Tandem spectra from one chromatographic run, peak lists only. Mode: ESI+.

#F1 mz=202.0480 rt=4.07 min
133.0955;4.0, 184.1022;13.1, 202.0488;100.0

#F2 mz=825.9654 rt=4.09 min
135.0636;7.7, 155.0724;7.0, 179.9341;6.5, 234.9809;8.5, 238.9548;8.3, 246.9157;6.7, 250.9100;6.5, 263.9135;8.3, 266.8822;9.2, 266.9217;7.7, 293.8982;8.7, 303.2380;7.5, 320.9032;13.2, 335.8963;10.8, 337.8999;9.5, 357.9145;6.3, 360.8763;8.0, 411.9590;8.0, 418.9698;10.5, 468.9058;6.7, 521.2391;8.8, 581.9203;9.8, 581.9513;11.0, 584.9152;6.3, 693.9554;23.2, 771.1202;9.0, 790.3423;8.5, 825.9621;100.0

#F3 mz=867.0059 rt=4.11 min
126.0580;3.6, 200.1369;5.8, 217.1358;4.5, 228.1323;4.9, 230.1105;4.6, 245.1329;5.3, 252.1014;3.2, 279.1652;4.7, 294.1850;3.9, 308.1928;5.5, 343.1849;3.5, 360.1822;3.4, 360.2115;3.1, 376.2211;6.3, 396.2229;3.7, 409.2478;3.4, 426.2666;3.1, 473.1868;3.4, 473.2760;100.0, 474.2814;38.5, 475.2798;6.0, 537.3068;3.1, 572.3342;5.0, 638.3407;6.1, 639.3512;6.4, 640.3569;3.5, 737.4191;4.0, 834.3978;3.2

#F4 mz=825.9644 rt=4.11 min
155.0695;9.7, 230.1137;6.5, 247.0961;7.6, 252.9201;7.0, 261.9122;16.4, 264.8863;6.5, 278.1758;8.6, 315.9057;6.1, 337.8815;8.5, 337.9115;9.0, 345.1482;6.7, 358.8772;10.4, 417.2111;7.2, 447.9211;7.0, 455.2611;6.8, 469.9232;10.4, 512.2111;6.1, 527.8676;7.6, 561.9231;8.6, 581.8511;5.9, 582.6016;8.3, 583.0514;6.3, 677.9729;7.9, 693.9262;13.9, 694.9438;8.6, 708.9490;7.7, 771.9062;8.1, 825.9700;100.0

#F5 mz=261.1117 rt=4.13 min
96.7092;3.5, 244.2299;11.3, 261.1121;100.0

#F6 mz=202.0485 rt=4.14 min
143.0014;10.9, 160.9453;16.1, 165.0873;13.9, 180.0173;10.4, 202.0485;100.0

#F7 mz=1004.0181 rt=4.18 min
80.9457;16.9, 129.0618;11.7, 223.9838;8.6, 354.2276;7.1, 376.0811;11.3, 385.2655;8.3, 405.0186;7.5, 416.7702;11.5, 417.1673;7.7, 468.5395;16.1, 468.9859;5.0, 509.7996;7.7, 573.1503;5.0, 621.2889;5.0, 657.9445;5.4, 658.8355;5.6, 675.7676;7.9, 679.3106;7.5, 682.8048;5.4, 789.9759;5.4, 809.7716;5.2, 829.5289;8.1, 854.8631;5.2, 943.5898;7.1, 943.8145;5.2, 943.9973;100.0, 944.0657;17.3, 944.9947;33.6

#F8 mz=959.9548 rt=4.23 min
263.1406;7.1, 299.9248;3.8, 344.1585;11.5, 365.1770;5.7, 381.1678;7.8, 480.4623;10.3, 539.3252;5.0, 566.9403;8.2, 581.9486;10.9, 602.3241;7.1, 611.0796;5.5, 651.9492;6.3, 658.7926;5.5, 677.9745;9.9, 678.9821;4.0, 699.0883;2.3, 718.9095;3.8, 752.3665;5.5, 790.0009;3.8, 948.5255;12.2, 951.7109;8.8, 957.9943;22.4, 959.9626;100.0

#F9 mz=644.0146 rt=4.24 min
204.1816;38.3, 230.1061;48.4, 263.1423;66.7, 359.1303;65.0, 418.7384;46.7, 550.2762;65.0, 585.9423;100.0, 602.9036;48.4, 615.8632;50.0, 617.8235;75.0, 642.2898;93.3

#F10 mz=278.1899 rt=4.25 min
91.0519;34.2, 105.0661;100.0, 117.0711;40.4, 133.9393;43.0, 179.1060;45.6, 191.0864;29.8, 203.0890;45.6, 204.0368;41.2, 221.9620;21.0, 233.1310;74.6, 234.1370;26.3

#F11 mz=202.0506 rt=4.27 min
106.0455;13.0, 174.0571;32.4, 202.0486;100.0

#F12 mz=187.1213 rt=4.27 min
163.3121;4.8, 163.9358;10.1, 187.1182;100.0

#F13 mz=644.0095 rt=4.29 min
174.0841;16.8, 256.9637;9.9, 368.3989;2.4, 368.4231;3.9, 382.8601;14.4, 422.2216;6.2, 472.7963;13.8, 581.2905;11.9, 593.0996;9.5, 599.9355;5.8, 644.0184;100.0

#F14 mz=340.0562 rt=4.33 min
141.0960;22.1, 219.0141;26.7, 235.1604;10.3, 298.9724;13.4, 338.0489;11.5, 340.0521;100.0

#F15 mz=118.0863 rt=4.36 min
118.0871;100.0

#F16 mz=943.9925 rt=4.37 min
235.1240;7.6, 279.1632;8.4, 455.5456;3.4, 561.2056;3.8, 697.0331;6.9, 804.4545;3.8, 843.5001;8.8, 943.9853;100.0

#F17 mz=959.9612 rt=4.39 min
155.0624;59.4, 229.9181;98.6, 242.9738;53.6, 267.1035;50.7, 289.2151;63.8, 317.1152;79.7, 381.9870;84.1, 426.7286;49.3, 435.9773;26.1, 525.9056;43.5, 544.8352;30.4, 553.2594;39.1, 569.0803;34.8, 583.6078;33.3, 609.3369;50.7, 612.0575;100.0, 630.8759;62.4, 673.7524;33.3, 692.2695;43.5, 711.9808;97.2, 713.9603;50.7, 853.3652;26.1, 884.6740;92.8, 901.9948;42.0, 926.7995;49.3, 958.0009;85.6

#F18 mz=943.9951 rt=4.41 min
214.2353;5.0, 284.9054;5.0, 358.6800;11.7, 418.0263;9.2, 436.0934;9.2, 442.7362;9.2, 445.1732;16.4, 468.1916;10.6, 509.9138;8.9, 552.7877;6.9, 553.0201;13.9, 717.2283;5.6, 814.3286;9.7, 826.9424;4.7, 893.8719;8.9, 927.9093;8.1, 928.5574;6.1, 943.9901;100.0

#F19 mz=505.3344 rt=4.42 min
94.8651;2.9, 120.0075;2.9, 164.8992;8.4, 202.9986;5.5, 229.1551;7.8, 275.0236;3.6, 319.1959;6.3, 403.9445;6.1, 435.0554;4.0, 435.1245;5.3, 446.1628;6.9, 449.3575;7.8, 463.9764;3.6, 502.3589;3.4, 505.3382;100.0

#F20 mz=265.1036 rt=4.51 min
93.0756;16.1, 222.9440;11.0, 235.2194;3.8, 265.1048;100.0

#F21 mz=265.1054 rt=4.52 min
101.0552;14.4, 249.2148;11.5, 261.8598;4.6, 263.0567;6.7, 263.1472;4.1, 265.1063;100.0

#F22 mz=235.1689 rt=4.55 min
192.9222;21.6, 211.9407;15.5, 235.1679;100.0

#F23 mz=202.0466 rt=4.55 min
177.9523;11.1, 183.0201;3.8, 198.1118;13.7, 202.0477;100.0

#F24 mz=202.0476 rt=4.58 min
144.9741;12.1, 165.9256;3.3, 177.9794;24.2, 197.0077;13.9, 202.0480;100.0

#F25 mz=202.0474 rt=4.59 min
87.0310;10.3, 141.0898;12.6, 159.9393;14.0, 184.9126;10.3, 185.0231;11.6, 202.0476;100.0

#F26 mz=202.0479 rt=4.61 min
119.0148;9.5, 143.9977;14.0, 179.0004;12.3, 183.0228;10.8, 202.0480;100.0

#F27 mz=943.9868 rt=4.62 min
234.1106;5.5, 309.1462;2.9, 321.2326;6.6, 394.8597;3.3, 414.2699;6.2, 552.9609;6.9, 666.0310;8.8, 803.8760;3.7, 905.1674;2.7, 909.3989;5.5, 918.8590;2.6, 936.2753;2.4, 939.0897;3.7, 940.5724;2.2, 943.9974;100.0

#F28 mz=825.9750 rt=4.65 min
239.0988;9.2, 245.8924;11.2, 250.9227;10.0, 252.9296;5.4, 263.9039;14.4, 264.8709;7.7, 273.9142;5.3, 275.1519;10.0, 278.9329;9.1, 299.9282;6.0, 319.9478;5.0, 321.9296;8.8, 337.8902;5.6, 341.0127;6.0, 341.9603;6.0, 357.9101;8.2, 397.9164;6.8, 412.2038;5.0, 509.8798;7.9, 580.9652;8.6, 581.9214;21.0, 693.9413;6.0, 695.9446;7.3, 744.9079;7.1, 763.6725;6.5, 780.1450;8.2, 781.0073;5.4, 825.9683;100.0

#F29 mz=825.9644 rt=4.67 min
127.0729;16.4, 133.9760;17.5, 244.8760;14.1, 245.9278;12.1, 307.8915;13.5, 308.7710;14.7, 316.1424;14.7, 332.1838;12.4, 337.8996;18.1, 358.8851;9.8, 364.9189;12.1, 385.1871;8.9, 389.2042;7.5, 402.0269;12.4, 436.9141;15.2, 437.1147;11.2, 438.2780;15.2, 464.9073;10.6, 469.9293;14.9, 508.9505;7.5, 511.6934;7.5, 581.9521;18.1, 583.9617;9.8, 584.9493;12.4, 693.9340;17.8, 694.9545;9.8, 787.9288;9.8, 825.9695;100.0

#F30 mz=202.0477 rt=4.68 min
131.8933;20.1, 174.0540;16.1, 178.9678;9.0, 202.0500;100.0

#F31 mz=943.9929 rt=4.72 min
181.0856;10.6, 207.1717;13.0, 245.1960;13.2, 249.1433;9.9, 261.2278;12.1, 282.8672;13.0, 283.0980;10.2, 303.1631;7.5, 305.0831;17.4, 329.2421;14.8, 339.2232;8.4, 349.2931;9.3, 423.3681;20.5, 441.3438;9.9, 441.3810;31.6, 599.3408;7.3, 599.3820;15.2, 606.4352;8.8, 606.4885;9.9, 617.3676;17.0, 617.4141;14.1, 635.4147;15.7, 767.5121;13.0, 797.4573;9.7, 797.5074;9.1, 799.4648;9.3, 941.4659;12.1, 943.9883;100.0

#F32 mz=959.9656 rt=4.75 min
209.1077;23.6, 209.1309;20.8, 230.1115;82.0, 250.8405;66.7, 260.9540;55.6, 291.0471;40.3, 361.1059;37.5, 433.0530;52.8, 490.8513;47.2, 584.9918;63.9, 714.9959;43.1, 820.5950;63.9, 843.9642;37.5, 869.3160;48.6, 881.0643;76.4, 913.0697;61.1, 940.6550;40.3, 957.9178;36.1, 957.9941;100.0

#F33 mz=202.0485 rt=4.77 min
132.9632;7.6, 139.0630;7.8, 143.9807;4.5, 159.9646;4.0, 161.0881;6.9, 177.9570;6.3, 177.9805;7.0, 179.1201;6.2, 179.9729;4.5, 183.1357;3.0, 185.1122;7.5, 192.0956;10.6, 202.0472;100.0

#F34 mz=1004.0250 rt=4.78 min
365.6924;4.5, 369.1947;10.6, 474.1690;8.5, 543.3256;7.7, 585.8681;13.0, 593.1481;16.7, 597.3687;5.0, 663.1093;8.2, 693.6208;10.3, 759.4333;11.1, 761.4525;6.1, 777.0088;11.4, 790.0186;8.5, 901.9939;6.3, 943.9946;100.0, 944.9957;40.5, 960.0712;6.3, 979.9450;7.1, 982.8611;9.3

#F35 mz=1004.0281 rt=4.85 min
155.0675;9.8, 205.1124;11.5, 247.0723;5.6, 307.1523;12.8, 314.1335;6.0, 367.1594;7.7, 399.0447;6.2, 403.2990;10.2, 454.9129;6.6, 466.7387;5.1, 480.9891;7.5, 485.1336;5.6, 574.3351;7.5, 588.6443;5.5, 687.1296;4.3, 798.5073;4.1, 803.6351;4.9, 817.4489;3.6, 858.7861;7.3, 926.9885;4.1, 943.8416;7.5, 943.9941;100.0, 945.0279;17.5, 945.8516;7.3, 945.9897;7.9, 1002.1142;4.1

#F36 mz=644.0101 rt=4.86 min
103.0489;13.7, 169.0425;13.4, 170.9783;14.7, 205.1181;11.4, 213.1123;6.4, 286.8424;18.7, 292.9761;13.0, 407.2132;13.4, 492.9187;12.0, 545.0714;10.4, 561.2275;14.1, 565.0612;11.4, 569.2995;16.1, 574.9103;13.7, 599.9987;11.0, 629.1035;9.7, 644.0100;100.0

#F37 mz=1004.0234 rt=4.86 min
80.9482;17.6, 179.0007;25.2, 205.0998;10.3, 225.8864;11.7, 250.9685;12.4, 335.2214;16.9, 353.8434;15.2, 355.1565;15.9, 435.0256;9.7, 479.1293;12.8, 522.8248;9.0, 545.9551;13.5, 583.6720;11.0, 615.0155;17.9, 640.0483;10.3, 644.0593;8.6, 699.3158;17.6, 769.9574;13.5, 774.6776;13.1, 942.2288;9.3, 943.8069;9.3, 943.9232;33.1, 944.0013;100.0, 944.9641;28.3, 945.0133;22.4, 945.9418;14.8, 946.0007;16.9, 1002.4742;14.1

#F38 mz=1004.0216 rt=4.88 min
226.9069;6.1, 364.9570;23.3, 373.1329;5.4, 385.8958;15.3, 391.0607;11.5, 405.0652;11.5, 456.8716;15.3, 604.7847;11.8, 651.1163;5.4, 657.6005;11.5, 724.1082;8.9, 834.4713;11.5, 869.9127;5.7, 943.9806;100.0, 944.8817;7.3, 944.9865;21.4, 946.0706;10.5, 946.8288;4.2, 947.0586;8.3, 947.3140;3.5, 959.9909;12.8, 965.9618;12.8, 999.9036;8.9

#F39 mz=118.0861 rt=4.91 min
118.0863;100.0, 118.1213;15.1

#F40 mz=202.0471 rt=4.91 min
87.0316;4.0, 114.0376;2.5, 156.0394;10.9, 162.0109;7.2, 178.9943;10.7, 193.0111;11.6, 196.9707;10.5, 202.0477;100.0

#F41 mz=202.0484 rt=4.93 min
95.0867;15.2, 102.9476;12.3, 106.0471;9.4, 115.9748;15.6, 144.9465;8.6, 177.9851;13.4, 202.0457;100.0

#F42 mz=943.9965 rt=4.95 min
421.0297;10.3, 440.3303;14.8, 486.9828;6.2, 491.0566;13.8, 495.8279;6.7, 507.1429;7.6, 613.1401;9.4, 636.8757;7.9, 659.8433;3.4, 661.8761;11.1, 737.5286;5.7, 783.2755;9.1, 943.9919;100.0

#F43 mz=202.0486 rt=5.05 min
143.9961;12.9, 159.9482;9.0, 177.9736;8.5, 179.0175;10.9, 183.1370;9.2, 202.0468;100.0

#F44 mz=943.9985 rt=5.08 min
155.0689;20.9, 277.1215;12.9, 360.7859;21.2, 374.0209;11.6, 430.0501;13.8, 548.9269;12.2, 557.6302;5.8, 690.9016;12.2, 699.9398;6.1, 701.2510;16.7, 785.8260;17.7, 863.0547;10.6, 899.8743;6.8, 943.9948;100.0

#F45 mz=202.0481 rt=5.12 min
177.9064;13.0, 202.0497;100.0

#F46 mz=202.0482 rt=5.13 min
174.0518;8.9, 180.0268;16.8, 185.1452;16.2, 202.0467;100.0

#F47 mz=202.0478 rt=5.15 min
139.1112;9.9, 162.9622;3.6, 177.9883;20.6, 180.0071;12.8, 183.0693;10.9, 202.0486;100.0

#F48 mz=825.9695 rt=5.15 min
238.9667;15.3, 245.8933;7.5, 246.8797;8.8, 248.8990;10.3, 265.8916;8.8, 320.9221;13.3, 339.8758;8.8, 342.9193;9.5, 420.9229;10.6, 434.9265;5.3, 438.7720;7.0, 468.2727;7.3, 469.9201;7.3, 541.9166;7.3, 547.2741;10.6, 556.2078;8.3, 581.9446;15.6, 584.9310;17.3, 601.9659;8.3, 630.0574;8.8, 681.0862;8.5, 693.9457;6.8, 695.9031;10.3, 807.0455;8.8, 821.9776;6.8, 822.0236;6.3, 822.9908;6.5, 825.9696;100.0

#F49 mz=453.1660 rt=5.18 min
99.9858;1.9, 377.7819;2.1, 413.1262;5.5, 453.1658;100.0

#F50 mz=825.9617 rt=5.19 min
198.9773;49.0, 217.0069;41.2, 228.8916;62.8, 253.9396;35.3, 254.9268;67.6, 268.0567;59.8, 295.8538;27.5, 337.8628;39.2, 337.8981;44.1, 360.8949;48.1, 374.9748;28.4, 422.9355;40.2, 437.1192;60.8, 437.1899;100.0, 454.1842;27.5, 469.9292;45.1, 494.1289;27.5, 537.1151;30.4, 559.9201;32.3, 657.9890;44.1, 667.2128;33.3, 667.9350;45.1, 669.2119;32.3, 673.9368;28.4, 693.9459;90.2, 694.9664;36.3, 712.9739;49.0, 823.0185;42.2

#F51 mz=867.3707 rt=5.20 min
353.0802;2.2, 437.1975;7.1, 453.1694;100.0, 454.1712;32.8, 455.1680;11.0, 456.1722;3.0

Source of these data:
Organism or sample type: Staphylococcus aureus
Mass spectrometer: maXis
Preparation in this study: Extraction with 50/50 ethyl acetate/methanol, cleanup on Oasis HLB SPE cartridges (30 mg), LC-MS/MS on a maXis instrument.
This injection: extract: ethyl acetate/methanol 50/50, SPE Oasis HLB; material: bacterial isolate extract; clinical group: atopic dermatitis
Study: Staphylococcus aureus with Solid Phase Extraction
